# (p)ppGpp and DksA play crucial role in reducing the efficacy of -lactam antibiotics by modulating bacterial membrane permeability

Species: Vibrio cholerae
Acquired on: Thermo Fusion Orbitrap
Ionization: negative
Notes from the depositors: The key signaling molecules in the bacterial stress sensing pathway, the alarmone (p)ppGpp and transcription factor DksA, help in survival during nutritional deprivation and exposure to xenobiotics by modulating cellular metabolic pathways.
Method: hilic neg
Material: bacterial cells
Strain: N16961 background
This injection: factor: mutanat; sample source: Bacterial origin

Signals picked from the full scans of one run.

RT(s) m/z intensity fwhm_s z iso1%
859 134.047 4.1e4 37 - -
859 131.035 6.7e3 208 - -
859 330.898 4.8e3 37 - -
863 127.001 4.7e4 53 - -
864 185.082 7.2e3 263 - -
864 372.813 5.3e3 53 - -
864 664.765 4.7e3 18 - -
866 111.045 4.5e3 149 - -
872 75.009 3.6e4 41 - -
872 129.056 3.1e4 14 - -
873 444.823 6.7e3 127 - -
873 254.891 4.6e3 67 - -
873 622.749 4.4e3 67 - -
875 202.987 1.3e4 435 - -
875 646.794 6.8e3 28 - -
877 101.024 4.1e4 27 - -
879 135.031 5.0e3 67 - -
880 108.902 4.6e4 30 - -
880 129.056 3.5e4 9 - -
880 390.295 4.8e3 64 - -
880 129.030 4.4e3 77 - -
882 370.891 7.7e3 267 - -
882 604.782 5.3e3 72 - -
882 103.003 4.6e3 32 - -
884 121.039 6.3e3 16 - -
884 140.035 5.1e3 151 - -
887 139.051 4.9e3 37 - -
889 624.746 4.5e3 16 - -
891 382.886 4.6e3 23 - -
896 134.944 6.5e3 46 - -
896 254.942 4.8e3 41 - -
898 336.971 7.2e3 62 - -
898 492.855 6.0e3 21 - -
900 304.856 6.0e3 95 - -
900 514.819 4.9e3 42 - -
902 306.835 4.7e3 39 - -
902 213.186 4.5e3 37 - -
905 157.087 3.4e4 42 - -
905 280.888 7.2e3 64 - -
907 137.035 1.2e4 474 - -
907 93.009 7.3e3 411 - -
907 416.899 5.3e3 81 - -
909 101.024 4.2e4 58 - -
909 130.087 2.2e4 431 - -
909 85.029 5.5e3 265 - -
910 108.902 4.6e4 41 - -
912 177.092 5.3e3 113 - -
914 452.818 4.5e3 32 - -
914 152.046 4.5e3 105 - -
914 352.997 4.4e3 298 - -
916 173.118 6.7e3 26 - -
916 566.769 4.5e3 37 - -
917 134.047 3.9e4 49 - -
917 566.788 6.4e3 166 - -
917 530.793 4.7e3 26 - -
919 112.023 6.4e3 63 - -
921 484.842 5.2e3 102 - -
924 157.087 3.1e4 37 - -
924 436.871 5.6e3 131 - -
924 111.009 4.5e3 23 - -
926 108.902 4.6e4 7 - -
926 127.001 4.2e4 43 - -
926 75.009 3.6e4 26 - -
926 110.899 3.4e4 554 - -
926 137.024 8.0e3 89 - -
926 90.936 5.1e3 130 - -
929 299.007 5.6e3 117 - -
933 234.976 1.2e4 681 - -
933 492.856 5.6e3 37 - -
933 476.863 5.4e3 63 - -
933 514.819 4.8e3 49 - -
935 174.992 3.8e4 518 - -
935 115.040 3.7e4 76 - -
938 294.903 4.9e4 619 - -
938 269.249 5.4e3 185 - -
938 436.862 5.2e3 9 - -
938 183.103 5.1e3 139 - -
940 172.106 5.6e3 74 - -
940 410.910 5.6e3 21 - -
940 248.869 4.4e3 143 - -
942 136.051 4.5e3 26 - -
945 171.066 8.2e3 37 - -
945 540.746 5.6e3 98 - -
945 178.973 4.5e3 28 - -
947 225.186 4.6e3 95 - -
949 143.071 3.3e4 80 - -
949 134.944 6.4e3 33 - -
949 324.982 5.0e3 68 - -
950 474.941 6.1e3 59 - -
950 202.029 5.3e3 73 - -
950 624.746 5.0e3 71 - -
952 622.750 5.6e3 23 - -
952 108.020 4.8e3 87 - -
952 428.857 4.7e3 132 - -
952 510.935 4.7e3 48 - -
954 314.980 1.1e4 54 - -
954 482.844 7.5e3 263 - -
954 566.770 4.5e3 33 - -
956 368.893 1.5e4 642 - -
959 108.902 4.6e4 32 - -
